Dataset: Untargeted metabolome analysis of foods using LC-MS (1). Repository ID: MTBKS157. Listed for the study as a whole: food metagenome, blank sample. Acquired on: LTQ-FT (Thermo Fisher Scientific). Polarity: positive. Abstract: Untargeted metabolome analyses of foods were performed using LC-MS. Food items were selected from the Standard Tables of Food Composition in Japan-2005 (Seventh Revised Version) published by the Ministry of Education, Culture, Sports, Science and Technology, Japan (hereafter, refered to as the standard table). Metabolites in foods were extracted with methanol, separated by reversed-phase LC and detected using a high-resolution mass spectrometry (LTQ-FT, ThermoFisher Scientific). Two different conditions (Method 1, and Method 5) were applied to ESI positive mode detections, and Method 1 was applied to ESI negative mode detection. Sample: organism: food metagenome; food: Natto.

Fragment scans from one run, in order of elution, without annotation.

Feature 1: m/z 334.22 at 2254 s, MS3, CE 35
**below 10%** 159.166 / 168.852 / 187.077 / 217.005 / 275.530 / 288.886 / 291.408 / 316.201 / 318.179
**10-30%** 165.972 / 235.247 / 292.268
**30-70%** 317.307
**above 70% of base peak** 263.054

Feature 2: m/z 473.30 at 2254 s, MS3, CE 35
**below 10%** 183.001 / 199.151 / 328.145 / 358.139 / 374.162 / 376.157 / 386.223 / 427.327
**10-30%** 229.088 / 247.111
**30-70%** 227.066 / 455.326
**above 70% of base peak** 356.186

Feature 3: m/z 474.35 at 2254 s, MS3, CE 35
**below 10%** 183.263 / 184.228 / 209.493 / 359.118 / 376.503 / 387.350 / 428.225
**10-30%** 199.189 / 230.059 / 247.045 / 248.033 / 386.227
**30-70%** 227.084 / 228.075 / 229.220 / 356.247 / 456.271
**above 70% of base peak** 357.206

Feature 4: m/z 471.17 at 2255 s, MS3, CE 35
**below 10%** 356.438 / 357.968 / 374.532 / 395.709 / 443.610
**10-30%** 159.159 / 197.192 / 463.471
**30-70%** 462.172
**above 70% of base peak** 453.120

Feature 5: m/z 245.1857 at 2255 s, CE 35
**10-30%** 131.970
**30-70%** 199.157 / 227.061
**above 70% of base peak** 85.986

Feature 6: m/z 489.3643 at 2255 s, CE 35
**below 10%** 167.074 / 353.348 / 365.899 / 367.970 / 384.188 / 415.087 / 423.850 / 427.424 / 431.952 / 460.519 / 470.804
**10-30%** 285.212 / 358.149 / 440.304 / 453.130 / 479.787
**30-70%** 471.446
**above 70% of base peak** 245.064

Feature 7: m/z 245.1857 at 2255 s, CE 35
**below 10%** 228.767
**10-30%** 133.131 / 199.083 / 227.229
**30-70%** 132.022
**above 70% of base peak** 85.894 / 86.977 / 200.125 / 228.058

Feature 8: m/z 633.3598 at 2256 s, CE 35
**below 10%** 467.201 / 565.447 / 616.371
**10-30%** 245.244 / 455.253 / 456.196 / 482.875 / 501.307 / 589.786 / 597.373 / 598.380 / 614.747 / 624.157
**30-70%** 483.736 / 485.352 / 502.382 / 615.360
**above 70% of base peak** 484.363

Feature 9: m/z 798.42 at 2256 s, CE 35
**below 10%** 244.116 / 325.294 / 413.287 / 424.311 / 442.437 / 456.189 / 510.240 / 568.332 / 652.421 / 710.214 / 763.010 / 780.310
**10-30%** 454.377 / 527.259 / 781.407
**30-70%** 538.261
**above 70% of base peak** 555.293

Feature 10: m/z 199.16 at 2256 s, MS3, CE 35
**below 10%** 170.470
**above 70% of base peak** 85.975

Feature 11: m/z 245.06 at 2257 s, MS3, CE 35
**30-70%** 227.106
**above 70% of base peak** 86.008 / 199.034

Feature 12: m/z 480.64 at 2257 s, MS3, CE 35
**30-70%** 207.071 / 439.257
**above 70% of base peak** 334.209

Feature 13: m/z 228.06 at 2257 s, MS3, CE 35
**below 10%** 171.918 / 182.277
**above 70% of base peak** 200.052

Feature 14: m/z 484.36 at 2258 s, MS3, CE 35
**below 10%** 170.025 / 257.206 / 273.398 / 327.111 / 343.414 / 353.264 / 381.434 / 409.348 / 436.631 / 448.185
**10-30%** 397.083 / 467.472
**30-70%** 370.177 / 438.336 / 439.351
**above 70% of base peak** 371.222 / 456.330 / 466.252

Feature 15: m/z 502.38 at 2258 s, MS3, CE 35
**below 10%** 182.252 / 242.032 / 298.858 / 315.511 / 389.320 / 427.271 / 438.199 / 456.242 / 457.301 / 467.072 / 468.506 / 474.165
**30-70%** 485.253
**above 70% of base peak** 484.403

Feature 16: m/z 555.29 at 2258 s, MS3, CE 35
**below 10%** 211.103 / 310.081 / 345.203 / 424.264 / 441.324 / 479.278 / 510.453 / 527.321
**above 70% of base peak** 538.380

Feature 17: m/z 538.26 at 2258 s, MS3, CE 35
**below 10%** 215.536 / 279.912 / 310.265 / 493.209
**10-30%** 291.193 / 308.087 / 424.391 / 441.227 / 469.194 / 490.323 / 520.434
**30-70%** 379.312 / 407.263 / 435.067 / 467.212 / 510.420 / 521.249
**above 70% of base peak** 439.280

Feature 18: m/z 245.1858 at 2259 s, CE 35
**10-30%** 131.954
**30-70%** 199.092 / 227.056
**above 70% of base peak** 85.965

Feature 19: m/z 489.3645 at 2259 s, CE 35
**below 10%** 211.196 / 243.266 / 286.148 / 352.119 / 357.043 / 372.396 / 376.147 / 384.255 / 385.459 / 453.118 / 458.678 / 480.574 / 483.458
**10-30%** 285.248 / 358.252 / 436.175 / 471.376
**above 70% of base peak** 245.198

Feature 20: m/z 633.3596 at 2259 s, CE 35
**below 10%** 455.217 / 456.193 / 473.076 / 512.476 / 598.490
**10-30%** 466.306 / 485.260 / 500.657 / 502.382 / 596.428 / 597.406 / 615.426 / 624.169
**30-70%** 484.260 / 501.346 / 614.347
**above 70% of base peak** 245.108 / 483.288

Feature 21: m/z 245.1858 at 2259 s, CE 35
**below 10%** 217.159
**10-30%** 132.111 / 133.049 / 199.207
**30-70%** 87.013 / 200.145
**above 70% of base peak** 85.998 / 228.021

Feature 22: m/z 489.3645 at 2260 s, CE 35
**below 10%** 173.208 / 200.927 / 403.306 / 440.248 / 451.382 / 474.073 / 478.274
**10-30%** 230.076 / 320.280 / 335.806 / 340.896 / 361.388 / 376.794 / 377.398 / 473.442 / 481.130
**30-70%** 472.271
**above 70% of base peak** 409.366

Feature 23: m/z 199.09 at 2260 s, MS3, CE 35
**below 10%** 170.628
**above 70% of base peak** 86.018

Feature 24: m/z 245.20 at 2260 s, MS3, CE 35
**above 70% of base peak** 85.761 / 199.278

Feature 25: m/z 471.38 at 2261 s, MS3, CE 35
**10-30%** 216.100 / 425.655 / 448.561
**30-70%** 229.003 / 427.388 / 454.384
**above 70% of base peak** 243.396 / 453.236

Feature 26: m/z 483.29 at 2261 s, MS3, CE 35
**below 10%** 200.116 / 202.152 / 270.126 / 274.111 / 308.070 / 370.691 / 439.213 / 465.342
**10-30%** 342.109 / 352.084 / 420.204 / 466.375
**30-70%** 438.162 / 455.159
**above 70% of base peak** 370.015

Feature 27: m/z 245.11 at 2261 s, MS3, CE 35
**10-30%** 132.261 / 188.184 / 199.050 / 216.812
**30-70%** 86.020
**above 70% of base peak** 227.175

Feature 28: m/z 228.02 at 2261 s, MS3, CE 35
**below 10%** 198.793
**10-30%** 182.050
**above 70% of base peak** 200.095

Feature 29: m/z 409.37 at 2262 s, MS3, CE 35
**below 10%** 252.051 / 318.220
**10-30%** 279.841 / 326.765
**above 70% of base peak** 335.781

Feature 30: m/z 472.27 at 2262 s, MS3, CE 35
**below 10%** 338.489 / 353.395
**10-30%** 200.192 / 367.141 / 444.107
**above 70% of base peak** 454.354

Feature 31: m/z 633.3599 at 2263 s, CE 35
**below 10%** 370.177 / 455.254 / 456.190 / 467.359 / 482.693 / 500.426 / 524.400 / 596.406 / 597.370 / 623.592
**10-30%** 485.299 / 502.387 / 614.341 / 615.403
**30-70%** 483.309 / 484.243 / 501.273
**above 70% of base peak** 245.213

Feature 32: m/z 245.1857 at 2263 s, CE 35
**below 10%** 229.183 / 230.232
**10-30%** 132.028 / 199.180
**30-70%** 86.943 / 132.957
**above 70% of base peak** 85.890 / 200.069 / 228.160

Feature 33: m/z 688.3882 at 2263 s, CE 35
**below 10%** 227.077 / 330.162 / 425.151 / 445.234 / 506.166 / 507.170 / 528.287 / 652.436
**10-30%** 331.144 / 349.246 / 443.217 / 444.237 / 455.273 / 538.272 / 671.329
**30-70%** 462.331
**above 70% of base peak** 556.294 / 670.339

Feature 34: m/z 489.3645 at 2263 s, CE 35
**10-30%** 306.991 / 310.246 / 360.083 / 372.349 / 375.999 / 397.805 / 404.263 / 414.397 / 465.053 / 466.359 / 467.157 / 468.331 / 480.003
**30-70%** 393.181 / 478.073
**above 70% of base peak** 409.350 / 472.365 / 480.808

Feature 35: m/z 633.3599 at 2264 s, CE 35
**10-30%** 484.316 / 485.388 / 486.239 / 503.236 / 503.855 / 507.910 / 517.071 / 544.497 / 565.439 / 574.216 / 589.525 / 599.433 / 603.922 / 625.967 / 626.717
**30-70%** 502.400
**above 70% of base peak** 616.373 / 625.004

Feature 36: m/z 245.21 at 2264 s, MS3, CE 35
**below 10%** 216.727 / 228.254
**10-30%** 131.972 / 226.998
**30-70%** 199.117
**above 70% of base peak** 85.986

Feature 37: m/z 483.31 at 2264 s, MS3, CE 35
**below 10%** 202.006 / 343.049 / 352.171 / 353.280 / 420.269
**10-30%** 342.148 / 465.401 / 466.353
**30-70%** 438.125 / 455.235
**above 70% of base peak** 370.133

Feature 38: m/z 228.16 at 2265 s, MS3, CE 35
**above 70% of base peak** 200.080

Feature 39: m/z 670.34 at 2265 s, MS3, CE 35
**below 10%** 216.119 / 226.270 / 227.059 / 340.163 / 383.471 / 399.551 / 425.346 / 427.274 / 528.398 / 540.354 / 556.304
**10-30%** 426.325 / 652.329 / 653.384
**30-70%** 331.199
**above 70% of base peak** 444.319

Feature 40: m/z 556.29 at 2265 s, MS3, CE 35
**below 10%** 199.038 / 283.335 / 310.310 / 312.110 / 342.180 / 425.402 / 441.367 / 510.328 / 520.349
**10-30%** 217.135 / 227.091 / 328.056 / 340.173 / 455.321 / 528.142
**30-70%** 443.111
**above 70% of base peak** 330.238 / 538.232

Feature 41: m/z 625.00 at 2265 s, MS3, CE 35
**10-30%** 336.711 / 458.676 / 497.876 / 553.455
**30-70%** 377.787 / 538.043 / 588.798 / 591.619 / 616.893
**above 70% of base peak** 556.289 / 559.539 / 564.648 / 611.354

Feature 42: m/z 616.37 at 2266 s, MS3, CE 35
**below 10%** 292.255 / 316.141
**10-30%** 393.317 / 404.429 / 420.298 / 588.766
**30-70%** 469.797 / 503.538 / 537.490 / 563.236 / 571.417 / 572.650
**above 70% of base peak** 598.259 / 607.108

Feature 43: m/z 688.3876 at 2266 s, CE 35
**below 10%** 227.134 / 331.266 / 340.217 / 425.082 / 445.314 / 528.314 / 652.374 / 653.423
**10-30%** 330.115 / 349.282 / 443.195 / 455.301 / 538.301 / 671.408
**30-70%** 444.264 / 462.289
**above 70% of base peak** 556.315 / 670.302

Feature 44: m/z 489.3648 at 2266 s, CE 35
**10-30%** 172.954 / 230.216 / 244.888 / 318.004 / 330.047 / 357.653 / 359.145 / 434.459 / 440.730 / 454.419 / 480.205
**30-70%** 320.300 / 409.287 / 437.267 / 473.478 / 478.235
**above 70% of base peak** 472.329 / 481.056

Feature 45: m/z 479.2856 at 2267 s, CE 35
**below 10%** 135.891 / 199.177 / 345.231 / 433.164 / 461.163
**10-30%** 227.127 / 281.100 / 390.167
**above 70% of base peak** 253.139

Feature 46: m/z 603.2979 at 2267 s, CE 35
**below 10%** 229.042 / 246.096 / 357.145 / 358.195 / 454.410 / 455.277 / 473.171 / 537.256 / 540.311 / 557.514 / 567.544
**10-30%** 375.236 / 472.185 / 528.392 / 558.260 / 568.264
**30-70%** 585.270
**above 70% of base peak** 586.250

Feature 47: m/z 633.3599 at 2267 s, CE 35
**10-30%** 246.246 / 486.139 / 502.513 / 516.915 / 526.921 / 542.318 / 574.497 / 590.603 / 599.496 / 615.428
**30-70%** 245.125 / 484.333 / 485.277 / 503.224 / 617.471
**above 70% of base peak** 512.788 / 616.381 / 625.399

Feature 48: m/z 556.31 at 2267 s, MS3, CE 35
**below 10%** 239.340 / 328.012 / 342.267 / 361.946 / 455.443 / 521.239
**10-30%** 217.130 / 227.105 / 364.384 / 425.230 / 441.209 / 495.412 / 510.475 / 511.463 / 528.324
**30-70%** 443.309
**above 70% of base peak** 330.196 / 538.305

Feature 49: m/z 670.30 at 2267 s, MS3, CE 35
**below 10%** 216.039 / 227.049 / 285.213 / 295.310 / 408.490 / 425.267 / 455.131 / 538.351 / 539.338 / 556.206 / 557.245 / 626.669
**10-30%** 426.237 / 427.344 / 652.329 / 653.443
**30-70%** 331.166
**above 70% of base peak** 444.289

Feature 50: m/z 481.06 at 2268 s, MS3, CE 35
**below 10%** 281.255
**10-30%** 267.192 / 372.921 / 438.440 / 472.257
**30-70%** 155.852
**above 70% of base peak** 473.248

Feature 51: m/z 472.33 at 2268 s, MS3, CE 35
**10-30%** 363.392 / 445.667
**30-70%** 331.346 / 382.973 / 455.256
**above 70% of base peak** 376.493

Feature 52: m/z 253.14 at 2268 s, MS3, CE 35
**below 10%** 235.435
**30-70%** 236.102
**above 70% of base peak** 136.011

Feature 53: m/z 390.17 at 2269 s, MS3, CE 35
**below 10%** 135.997
**10-30%** 199.101
**30-70%** 227.132
**above 70% of base peak** 345.164

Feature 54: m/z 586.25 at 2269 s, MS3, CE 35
**below 10%** 426.279 / 453.118 / 457.264 / 522.373
**10-30%** 229.061 / 344.103 / 357.613 / 358.316 / 454.351 / 472.272 / 540.225 / 541.366 / 550.437 / 557.755
**30-70%** 455.235 / 473.224 / 558.416
**above 70% of base peak** 568.156

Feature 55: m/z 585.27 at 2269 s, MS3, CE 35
**below 10%** 228.722 / 357.364 / 385.383 / 426.247 / 453.496 / 550.391
**10-30%** 244.149 / 338.958 / 454.253 / 455.185 / 470.261 / 498.161 / 539.712 / 540.445 / 557.373
**30-70%** 472.280 / 567.363
**above 70% of base peak** 568.335

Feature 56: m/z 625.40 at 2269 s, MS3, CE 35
**10-30%** 162.547 / 492.117 / 591.949
**30-70%** 411.606 / 615.779
**above 70% of base peak** 291.306 / 490.959

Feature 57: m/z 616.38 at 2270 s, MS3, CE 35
**10-30%** 392.074 / 503.535 / 514.292 / 570.308
**30-70%** 441.412 / 572.555 / 598.141 / 599.553
**above 70% of base peak** 580.311

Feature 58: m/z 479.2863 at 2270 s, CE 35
**below 10%** 199.068 / 236.172 / 281.235 / 345.159 / 461.355
**10-30%** 227.042 / 390.177
**above 70% of base peak** 253.155

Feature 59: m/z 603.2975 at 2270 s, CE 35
**below 10%** 229.118 / 243.984 / 246.160 / 357.119 / 358.120 / 455.195 / 473.219 / 528.479 / 537.509 / 540.247 / 557.567 / 558.288 / 567.581
**10-30%** 375.245 / 472.188 / 568.345
**30-70%** 585.288
**above 70% of base peak** 586.238

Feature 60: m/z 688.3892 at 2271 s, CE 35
**below 10%** 227.131 / 330.152 / 331.160 / 445.245 / 506.355 / 528.394 / 555.691 / 653.392
**10-30%** 349.238 / 443.227 / 455.345 / 538.282 / 669.439 / 671.426
**30-70%** 444.243 / 462.292
**above 70% of base peak** 556.329 / 670.414

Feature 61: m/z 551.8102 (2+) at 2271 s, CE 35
**below 10%** 261.116 / 485.399 / 510.209 / 533.692 / 542.991 / 593.522 / 692.377 / 719.452 / 790.567 / 888.422 / 997.461
**10-30%** 314.170 / 366.195 / 499.288
**30-70%** 395.332 / 444.805 / 737.463
**above 70% of base peak** 789.418

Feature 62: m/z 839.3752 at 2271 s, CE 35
**below 10%** 442.253 / 443.054 / 504.194 / 605.181 / 623.318 / 692.448 / 803.398
**10-30%** 478.352 / 555.478 / 589.250 / 684.306 / 685.302
**30-70%** 460.245 / 573.352 / 591.293 / 702.400
**above 70% of base peak** 720.322 / 821.383

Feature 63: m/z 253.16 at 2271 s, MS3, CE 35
**below 10%** 121.002 / 208.150 / 234.994
**above 70% of base peak** 135.976 / 236.102

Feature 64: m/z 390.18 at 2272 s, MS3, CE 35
**below 10%** 199.113
**30-70%** 227.073
**above 70% of base peak** 345.239

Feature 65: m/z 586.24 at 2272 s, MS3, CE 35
**10-30%** 229.106 / 344.208 / 427.198 / 453.343 / 457.137 / 471.378 / 472.302 / 522.216 / 541.235 / 550.317 / 557.359
**30-70%** 358.240 / 473.294 / 540.053 / 567.511
**above 70% of base peak** 455.125 / 558.260 / 568.379

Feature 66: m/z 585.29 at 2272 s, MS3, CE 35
**10-30%** 244.046 / 321.345 / 340.288 / 343.193 / 357.196 / 358.162 / 455.239 / 470.415 / 550.320 / 566.369
**30-70%** 454.158 / 498.281 / 539.448 / 540.402 / 557.370 / 567.332
**above 70% of base peak** 472.204 / 568.254

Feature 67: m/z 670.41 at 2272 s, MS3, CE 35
**below 10%** 216.222 / 285.300 / 312.101 / 354.991 / 399.526 / 427.337 / 455.456 / 538.607 / 556.227 / 557.308 / 607.430 / 634.928 / 661.165
**10-30%** 426.307 / 652.434 / 653.343
**30-70%** 331.169
**above 70% of base peak** 444.251

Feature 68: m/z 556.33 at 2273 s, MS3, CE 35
**below 10%** 214.991 / 229.232 / 267.144 / 342.251 / 423.034 / 495.194 / 521.243
**10-30%** 216.943 / 226.932 / 283.138 / 328.133 / 340.199 / 425.418 / 455.201
**30-70%** 443.252 / 528.427
**above 70% of base peak** 330.227 / 538.272

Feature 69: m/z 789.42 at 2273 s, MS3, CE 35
**below 10%** 319.484 / 355.336 / 465.385 / 593.521 / 666.664 / 684.484 / 702.432 / 771.537
**10-30%** 325.285 / 406.344
**above 70% of base peak** 424.452

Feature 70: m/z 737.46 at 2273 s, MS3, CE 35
**below 10%** 325.131 / 406.405 / 424.367 / 492.292 / 510.239 / 539.347 / 563.408 / 569.525 / 620.478 / 622.443 / 638.377 / 650.548 / 708.992 / 709.685 / 720.816
**10-30%** 523.343 / 541.419
**above 70% of base peak** 719.484

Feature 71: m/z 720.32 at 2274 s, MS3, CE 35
**below 10%** 303.326 / 373.467 / 375.042 / 414.262 / 432.351 / 543.634 / 571.540 / 573.003 / 615.157 / 666.552 / 674.697
**10-30%** 556.516 / 573.659 / 663.388 / 667.489 / 684.425 / 685.206
**above 70% of base peak** 702.228

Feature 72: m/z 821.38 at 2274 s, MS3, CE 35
**10-30%** 344.152 / 373.028 / 375.160 / 414.402 / 454.184 / 504.208 / 589.359 / 631.600 / 633.541 / 703.154 / 804.212
**30-70%** 498.188 / 591.336 / 605.393 / 702.471 / 720.395
**above 70% of base peak** 573.389 / 803.453

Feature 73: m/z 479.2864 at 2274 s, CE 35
**below 10%** 136.089 / 199.073 / 235.988 / 345.132 / 461.222
**10-30%** 227.108
**30-70%** 390.205
**above 70% of base peak** 253.070

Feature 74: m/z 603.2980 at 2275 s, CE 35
**below 10%** 229.050 / 246.255 / 357.128 / 358.159 / 455.280 / 528.487 / 540.228 / 557.676 / 567.665 / 584.372 / 590.482
**10-30%** 375.163 / 472.130 / 473.262 / 558.369 / 568.302
**above 70% of base peak** 585.510 / 586.318
